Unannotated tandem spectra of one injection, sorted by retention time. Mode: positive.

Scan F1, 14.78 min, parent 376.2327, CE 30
62.218 | 960; 71.402 | 963; 91.081 | 904; 97.360 | 999

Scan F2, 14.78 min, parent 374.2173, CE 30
115.094 | 854; 289.364 | 851; 334.686 | 999

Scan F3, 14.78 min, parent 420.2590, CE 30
62.358 | 761; 86.353 | 789; 143.563 | 999; 199.921 | 848; 387.229 | 767

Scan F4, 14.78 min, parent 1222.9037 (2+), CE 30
291.365 | 76; 525.294 | 74; 617.553 | 210; 639.532 | 647; 640.536 | 242;
763.523 | 566; 764.532 | 266; 822.600 | 999; 823.602 | 549; 927.537 | 78

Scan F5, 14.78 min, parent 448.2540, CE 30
88.112 | 999; 136.006 | 691; 160.178 | 705; 198.998 | 676; 388.092 | 687

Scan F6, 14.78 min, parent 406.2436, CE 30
54.337 | 903; 67.704 | 883; 72.025 | 998; 72.207 | 992; 74.465 | 926;
83.699 | 999; 126.269 | 851; 151.509 | 982; 255.836 | 959

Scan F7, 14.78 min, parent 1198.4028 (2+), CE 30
184.073 | 999; 504.353 | 165; 639.529 | 149; 763.530 | 139; 764.516 | 128;
800.621 | 155; 822.610 | 254; 823.598 | 142; 1280.825 | 122; 2137.013 | 123

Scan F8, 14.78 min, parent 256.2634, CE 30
77.111 | 215; 126.930 | 212; 202.856 | 209; 256.264 | 999

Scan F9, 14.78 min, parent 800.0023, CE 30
184.073 | 999

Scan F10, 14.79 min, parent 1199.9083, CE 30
137.017 | 175; 146.983 | 275; 184.055 | 200; 184.073 | 999; 634.475 | 168;
939.958 | 185

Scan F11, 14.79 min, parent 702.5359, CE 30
89.060 | 949; 133.086 | 999; 349.201 | 315; 384.688 | 360

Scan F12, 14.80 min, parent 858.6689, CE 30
184.073 | 999; 800.614 | 84

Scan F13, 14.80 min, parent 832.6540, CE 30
93.113 | 35; 184.073 | 999; 388.331 | 30; 774.601 | 80

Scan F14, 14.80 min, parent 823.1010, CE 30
86.096 | 219; 95.085 | 36; 146.982 | 999; 467.254 | 40; 617.550 | 248;
618.554 | 104; 639.532 | 519; 640.536 | 241; 763.524 | 280; 764.527 | 137

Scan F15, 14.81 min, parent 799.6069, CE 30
86.096 | 30; 184.073 | 999

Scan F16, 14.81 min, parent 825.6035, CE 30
146.981 | 308; 148.986 | 65; 184.073 | 999; 378.661 | 47; 619.555 | 48;
640.528 | 48; 641.543 | 61; 642.538 | 90; 766.531 | 112; 825.611 | 98

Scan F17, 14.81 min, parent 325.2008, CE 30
54.226 | 927; 207.485 | 999

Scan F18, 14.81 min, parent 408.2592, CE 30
66.754 | 929; 67.787 | 832; 97.041 | 809; 133.087 | 999; 223.163 | 808;
234.327 | 741

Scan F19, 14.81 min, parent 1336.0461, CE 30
211.120 | 829; 221.084 | 773; 292.322 | 720; 525.289 | 791; 591.711 | 964;
758.180 | 887; 765.838 | 999; 769.142 | 872; 976.477 | 908; 1209.739 | 747

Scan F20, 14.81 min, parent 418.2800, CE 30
54.022 | 467; 62.300 | 448; 70.471 | 474; 88.112 | 999; 104.501 | 521

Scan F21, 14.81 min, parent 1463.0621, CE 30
184.073 | 999; 240.817 | 349; 288.885 | 323; 306.783 | 375; 403.252 | 295;
639.535 | 360; 822.619 | 361

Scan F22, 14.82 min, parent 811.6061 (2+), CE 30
184.052 | 32; 184.073 | 999; 504.349 | 32; 639.536 | 38; 822.599 | 59

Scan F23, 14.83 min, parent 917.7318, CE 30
184.073 | 999; 300.013 | 54; 301.013 | 121; 482.267 | 45; 504.347 | 117;
518.364 | 80; 519.359 | 38; 562.448 | 39; 764.226 | 40; 800.618 | 110

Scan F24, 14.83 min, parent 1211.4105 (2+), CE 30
184.073 | 999; 251.329 | 107; 518.367 | 131; 639.534 | 123; 763.525 | 218;
800.623 | 129; 822.591 | 310; 823.607 | 174; 1395.663 | 125; 2000.854 | 118

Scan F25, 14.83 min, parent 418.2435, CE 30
59.060 | 618; 81.034 | 520; 88.112 | 999; 191.978 | 527

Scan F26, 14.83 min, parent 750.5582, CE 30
88.112 | 999; 164.008 | 122; 184.073 | 97; 220.794 | 53; 395.373 | 52;
587.540 | 99; 609.520 | 81; 707.503 | 220; 750.549 | 69

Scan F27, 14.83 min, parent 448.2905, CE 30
88.112 | 999; 116.121 | 219; 227.084 | 207; 250.048 | 224; 302.243 | 251

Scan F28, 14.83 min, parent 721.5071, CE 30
155.608 | 843; 158.259 | 869; 177.331 | 731; 350.751 | 839; 436.889 | 999

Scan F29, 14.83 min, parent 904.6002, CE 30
131.147 | 214; 146.982 | 934; 184.074 | 546; 344.346 | 212; 385.200 | 197;
617.549 | 284; 639.536 | 999; 763.530 | 877; 822.597 | 890

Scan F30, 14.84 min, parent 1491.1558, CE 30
184.073 | 999; 185.077 | 73; 287.571 | 97; 289.094 | 89

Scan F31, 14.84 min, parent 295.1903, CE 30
111.977 | 916; 121.609 | 999; 139.237 | 899; 158.745 | 898

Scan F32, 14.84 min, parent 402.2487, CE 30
57.049 | 511; 78.041 | 531; 88.112 | 999; 94.016 | 531; 102.127 | 605;
119.101 | 703; 125.977 | 510; 400.408 | 581

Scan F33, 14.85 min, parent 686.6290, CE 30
78.999 | 765; 113.060 | 999; 402.787 | 848; 458.486 | 855

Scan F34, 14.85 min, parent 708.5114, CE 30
224.749 | 67; 495.266 | 927; 495.402 | 70; 496.265 | 116; 551.328 | 999;
552.331 | 74; 567.527 | 117; 607.393 | 776; 663.452 | 451

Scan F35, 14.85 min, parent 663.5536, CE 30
383.140 | 42; 439.203 | 270; 495.266 | 999; 496.269 | 142; 551.328 | 523;
551.430 | 31; 552.330 | 85; 603.538 | 50; 607.391 | 206; 663.556 | 932

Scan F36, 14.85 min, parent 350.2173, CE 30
53.644 | 649; 64.047 | 670; 93.945 | 621; 97.065 | 999; 119.658 | 771;
171.453 | 701; 181.751 | 743

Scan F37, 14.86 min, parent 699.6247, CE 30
76.091 | 999; 103.107 | 860; 191.816 | 884; 201.038 | 792; 332.789 | 863

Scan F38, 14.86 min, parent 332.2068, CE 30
55.206 | 801; 67.108 | 943; 70.833 | 870; 92.695 | 952; 167.906 | 999;
220.435 | 942; 271.069 | 844

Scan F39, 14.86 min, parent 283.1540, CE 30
67.214 | 875; 67.219 | 976; 83.823 | 850; 99.650 | 921; 116.210 | 999;
125.562 | 945; 238.158 | 948

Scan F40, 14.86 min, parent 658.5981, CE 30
97.101 | 999; 148.819 | 551; 154.089 | 572; 583.714 | 570

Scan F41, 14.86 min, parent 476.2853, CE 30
59.060 | 722; 88.112 | 999; 99.401 | 502; 152.491 | 541; 241.336 | 520

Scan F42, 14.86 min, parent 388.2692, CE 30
54.059 | 315; 87.117 | 344; 88.112 | 999; 175.942 | 319; 182.781 | 330

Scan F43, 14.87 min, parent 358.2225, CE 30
88.112 | 999; 102.127 | 440

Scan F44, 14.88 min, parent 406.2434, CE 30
51.041 | 519; 88.112 | 999; 149.081 | 451; 201.058 | 580; 354.681 | 524;
369.973 | 519

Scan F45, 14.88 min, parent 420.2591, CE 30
80.040 | 752; 97.064 | 901; 204.847 | 999; 368.022 | 896

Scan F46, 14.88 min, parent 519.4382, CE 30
59.060 | 316; 60.682 | 157; 88.112 | 172; 89.199 | 152; 519.441 | 999

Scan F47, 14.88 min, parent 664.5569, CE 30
107.873 | 64; 439.204 | 161; 440.207 | 280; 495.264 | 421; 496.269 | 999;
497.274 | 76; 551.332 | 181; 552.333 | 637; 608.393 | 314; 664.564 | 714

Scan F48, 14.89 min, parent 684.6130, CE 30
72.633 | 793; 140.976 | 999; 156.094 | 936; 167.453 | 931; 185.704 | 897

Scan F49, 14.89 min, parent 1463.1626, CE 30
168.015 | 97; 180.908 | 100; 184.073 | 119; 239.282 | 88; 591.534 | 999;
592.537 | 156; 607.017 | 134; 809.650 | 119; 825.405 | 103; 991.445 | 116

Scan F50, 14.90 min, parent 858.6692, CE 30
184.073 | 999; 321.342 | 41; 498.048 | 39; 712.006 | 43; 800.620 | 72;
812.796 | 48

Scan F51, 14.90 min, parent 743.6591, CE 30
88.112 | 999; 89.115 | 107; 603.535 | 165

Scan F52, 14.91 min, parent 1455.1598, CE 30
184.073 | 999; 216.089 | 86; 236.730 | 80; 258.175 | 110; 269.066 | 76;
369.207 | 84; 812.102 | 99

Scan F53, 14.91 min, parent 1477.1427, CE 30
184.073 | 999; 264.999 | 430; 393.844 | 366; 592.531 | 465; 639.538 | 774;
738.948 | 476; 763.526 | 799; 822.603 | 865; 1003.440 | 419

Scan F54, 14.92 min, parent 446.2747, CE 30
68.997 | 294; 88.112 | 999; 158.105 | 301; 316.337 | 284

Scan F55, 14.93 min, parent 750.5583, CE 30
88.112 | 999; 117.930 | 34; 120.966 | 57; 160.915 | 37; 164.008 | 73;
184.074 | 78; 471.815 | 50; 707.504 | 70

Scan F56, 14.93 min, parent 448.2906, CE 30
57.220 | 182; 59.947 | 200; 88.112 | 999; 195.394 | 161; 252.611 | 175

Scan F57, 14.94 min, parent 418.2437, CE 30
85.969 | 391; 88.112 | 999; 94.096 | 375; 343.824 | 515

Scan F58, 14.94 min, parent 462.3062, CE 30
88.112 | 999; 88.867 | 555; 102.128 | 689; 145.140 | 591

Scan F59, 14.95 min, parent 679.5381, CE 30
165.047 | 214; 439.202 | 251; 495.267 | 999; 551.328 | 765; 607.393 | 795;
679.543 | 992

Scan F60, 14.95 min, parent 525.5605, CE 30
69.070 | 400; 73.932 | 280; 83.085 | 489; 85.101 | 377; 89.060 | 999;
97.101 | 558; 133.086 | 905; 177.112 | 352; 327.205 | 280; 386.144 | 260

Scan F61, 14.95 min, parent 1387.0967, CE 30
541.165 | 197; 591.539 | 999; 592.541 | 768; 606.923 | 235; 1370.402 | 257

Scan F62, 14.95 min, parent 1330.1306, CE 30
194.606 | 909; 811.644 | 999

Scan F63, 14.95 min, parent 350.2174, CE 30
54.051 | 882; 60.210 | 814; 82.603 | 999; 125.992 | 826; 134.794 | 881;
170.217 | 842; 202.552 | 785; 218.628 | 843

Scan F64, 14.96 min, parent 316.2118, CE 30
102.092 | 999; 111.044 | 880; 115.754 | 911

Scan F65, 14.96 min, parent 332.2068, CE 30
59.057 | 964; 60.445 | 943; 65.482 | 999; 85.063 | 880; 163.920 | 873

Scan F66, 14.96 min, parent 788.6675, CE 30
86.096 | 32; 184.073 | 999

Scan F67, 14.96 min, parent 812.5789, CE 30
86.096 | 35; 120.966 | 36; 184.073 | 999; 222.014 | 193

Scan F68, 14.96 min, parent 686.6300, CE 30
113.060 | 999; 224.128 | 856; 327.965 | 725; 344.405 | 670; 603.745 | 775

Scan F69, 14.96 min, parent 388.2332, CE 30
88.112 | 999; 127.867 | 236; 199.998 | 247; 247.978 | 256; 287.156 | 251;
289.027 | 238; 305.148 | 213; 318.667 | 237; 350.378 | 227

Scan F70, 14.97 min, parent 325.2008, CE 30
69.683 | 940; 80.622 | 815; 90.956 | 902; 91.941 | 868; 115.425 | 903;
144.280 | 945; 204.300 | 889; 282.423 | 999

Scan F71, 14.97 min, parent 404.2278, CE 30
74.097 | 450; 84.094 | 364; 88.112 | 999; 298.801 | 383

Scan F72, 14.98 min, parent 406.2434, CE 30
88.112 | 999; 97.064 | 836; 184.228 | 796; 276.882 | 939; 313.139 | 857;
371.845 | 797; 401.339 | 857

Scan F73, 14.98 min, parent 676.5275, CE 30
79.063 | 122; 89.125 | 169; 194.004 | 125; 285.242 | 999; 392.295 | 279;
617.508 | 690

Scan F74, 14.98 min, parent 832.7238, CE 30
97.101 | 342; 176.360 | 278; 184.074 | 999; 468.084 | 358

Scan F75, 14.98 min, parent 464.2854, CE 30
65.276 | 506; 74.097 | 999; 97.233 | 442; 123.482 | 479; 129.927 | 435;
135.003 | 482; 183.258 | 388; 292.525 | 425

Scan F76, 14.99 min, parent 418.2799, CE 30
88.112 | 999; 97.065 | 377; 122.836 | 369; 304.333 | 384; 361.736 | 366

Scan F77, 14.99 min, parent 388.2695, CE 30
51.283 | 169; 53.665 | 219; 56.127 | 187; 59.060 | 292; 61.129 | 200;
87.544 | 200; 88.112 | 999; 147.966 | 198; 154.785 | 184

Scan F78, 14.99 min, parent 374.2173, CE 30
88.112 | 999; 95.085 | 406; 102.128 | 497; 197.163 | 370; 219.000 | 314;
221.207 | 344

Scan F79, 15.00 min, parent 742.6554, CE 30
88.112 | 999; 184.075 | 42; 269.012 | 41; 364.292 | 59; 365.292 | 78;
465.195 | 36; 601.556 | 38

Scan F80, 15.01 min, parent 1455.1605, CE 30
207.204 | 202; 339.289 | 999; 390.275 | 221; 862.507 | 223; 1279.293 | 212

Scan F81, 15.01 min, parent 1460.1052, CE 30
184.073 | 195; 279.147 | 121; 339.291 | 472; 340.292 | 132; 556.819 | 114;
591.532 | 999; 839.228 | 106; 906.730 | 129

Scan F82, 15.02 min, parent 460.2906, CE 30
59.060 | 489; 88.112 | 507; 102.128 | 346; 119.085 | 618; 159.065 | 999;
362.746 | 298; 383.314 | 604

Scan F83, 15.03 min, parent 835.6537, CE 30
102.055 | 739; 146.982 | 464; 184.074 | 494; 302.759 | 300; 591.570 | 999;
619.576 | 490; 631.566 | 360; 653.552 | 752

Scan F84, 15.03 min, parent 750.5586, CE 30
88.112 | 999; 120.966 | 164; 164.008 | 208; 202.134 | 41; 291.238 | 45;
300.888 | 39; 305.284 | 52; 334.181 | 40; 441.239 | 38; 707.501 | 147

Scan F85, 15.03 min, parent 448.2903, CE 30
59.060 | 208; 67.269 | 163; 77.779 | 181; 85.749 | 171; 88.112 | 999;
119.757 | 174; 141.228 | 158; 156.510 | 180

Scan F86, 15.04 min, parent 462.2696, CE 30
59.060 | 848; 84.020 | 755; 88.113 | 999; 100.006 | 779; 102.127 | 726

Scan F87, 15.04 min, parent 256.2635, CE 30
55.093 | 136; 59.212 | 156; 77.385 | 124; 111.081 | 147; 171.083 | 129;
256.264 | 999

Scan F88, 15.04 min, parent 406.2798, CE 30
71.999 | 750; 88.112 | 999; 289.398 | 719

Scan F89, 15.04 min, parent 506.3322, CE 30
88.112 | 999; 193.052 | 325; 302.932 | 327; 406.339 | 333; 436.976 | 343

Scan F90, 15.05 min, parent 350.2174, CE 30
54.149 | 839; 54.314 | 999; 310.643 | 939

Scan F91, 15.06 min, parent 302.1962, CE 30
229.665 | 999

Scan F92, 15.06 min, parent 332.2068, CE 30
55.574 | 633; 64.693 | 622; 84.792 | 533; 88.112 | 999; 154.116 | 638;
168.167 | 559; 242.569 | 540

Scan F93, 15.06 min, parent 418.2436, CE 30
59.060 | 513; 73.975 | 394; 88.112 | 999; 141.989 | 321

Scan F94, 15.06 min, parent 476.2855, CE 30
59.060 | 758; 88.112 | 999; 103.141 | 610; 197.964 | 699; 217.786 | 747;
272.847 | 662; 395.253 | 719

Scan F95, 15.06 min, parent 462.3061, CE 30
59.060 | 622; 75.644 | 413; 88.112 | 999; 102.128 | 701; 130.401 | 422;
315.476 | 421

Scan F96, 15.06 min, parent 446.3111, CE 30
59.060 | 651; 88.112 | 999; 97.889 | 346; 98.998 | 406; 102.128 | 424;
195.161 | 397; 234.840 | 375; 318.730 | 381

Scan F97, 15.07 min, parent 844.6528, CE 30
109.101 | 41; 111.116 | 33; 170.058 | 214; 184.074 | 47; 555.403 | 36;
617.550 | 999; 618.557 | 161

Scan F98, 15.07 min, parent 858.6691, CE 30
184.073 | 999; 216.271 | 71; 630.552 | 89; 800.612 | 85

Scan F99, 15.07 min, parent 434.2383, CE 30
52.918 | 562; 59.060 | 619; 88.112 | 999; 171.888 | 535; 309.238 | 571;
365.797 | 508

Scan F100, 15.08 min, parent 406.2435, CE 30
68.518 | 999; 68.863 | 953; 203.027 | 961; 221.626 | 919; 221.792 | 979

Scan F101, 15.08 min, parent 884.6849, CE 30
184.073 | 999; 826.640 | 87

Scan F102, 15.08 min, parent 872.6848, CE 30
184.073 | 999; 607.970 | 31; 617.550 | 192; 814.636 | 78

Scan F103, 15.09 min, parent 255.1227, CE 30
55.309 | 679; 91.925 | 655; 123.080 | 999; 127.395 | 734

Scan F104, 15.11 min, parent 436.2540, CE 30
71.086 | 127; 149.023 | 999; 165.949 | 109; 167.035 | 214; 222.019 | 96;
350.687 | 93

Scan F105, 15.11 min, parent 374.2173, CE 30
59.060 | 619; 88.112 | 999; 187.602 | 327; 338.289 | 399

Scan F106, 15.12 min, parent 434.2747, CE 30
55.697 | 433; 56.513 | 544; 57.345 | 541; 88.112 | 999; 90.023 | 544;
117.447 | 548; 135.912 | 499; 139.599 | 470; 325.535 | 540

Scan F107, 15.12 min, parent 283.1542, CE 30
52.891 | 999; 70.562 | 801; 171.067 | 866

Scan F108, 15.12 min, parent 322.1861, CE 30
65.941 | 960; 119.981 | 921; 128.315 | 962; 254.931 | 999

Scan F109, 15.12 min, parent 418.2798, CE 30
56.549 | 819; 59.060 | 823; 73.569 | 669; 88.112 | 999; 95.141 | 760;
101.606 | 685; 139.764 | 776; 346.437 | 765

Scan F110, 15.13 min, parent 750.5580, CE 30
88.112 | 999

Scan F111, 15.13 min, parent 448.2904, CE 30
54.123 | 198; 55.681 | 179; 59.060 | 329; 67.650 | 185; 68.147 | 199;
68.500 | 202; 82.222 | 182; 88.112 | 999; 95.754 | 185; 96.824 | 181

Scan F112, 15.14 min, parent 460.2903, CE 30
88.112 | 658; 90.900 | 262; 104.041 | 351; 119.086 | 483; 159.066 | 999;
262.732 | 277; 383.317 | 718

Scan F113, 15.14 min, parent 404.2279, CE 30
54.321 | 413; 59.061 | 438; 73.662 | 413; 79.461 | 403; 88.112 | 999;
95.438 | 505; 366.118 | 372

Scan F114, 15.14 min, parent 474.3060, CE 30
53.986 | 412; 88.112 | 999; 102.129 | 417; 104.042 | 366

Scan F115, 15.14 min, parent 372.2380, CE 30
53.058 | 377; 59.060 | 481; 74.945 | 430; 88.112 | 999; 119.866 | 405

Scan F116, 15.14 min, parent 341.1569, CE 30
51.021 | 846; 194.219 | 858; 271.766 | 794; 341.152 | 999

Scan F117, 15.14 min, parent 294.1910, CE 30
120.862 | 999; 122.903 | 925; 123.160 | 925; 235.728 | 992

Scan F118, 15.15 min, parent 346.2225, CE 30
52.945 | 719; 59.061 | 848; 88.112 | 999; 105.002 | 579

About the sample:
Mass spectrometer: Thermo Orbitrap ID-X Tribrid
Run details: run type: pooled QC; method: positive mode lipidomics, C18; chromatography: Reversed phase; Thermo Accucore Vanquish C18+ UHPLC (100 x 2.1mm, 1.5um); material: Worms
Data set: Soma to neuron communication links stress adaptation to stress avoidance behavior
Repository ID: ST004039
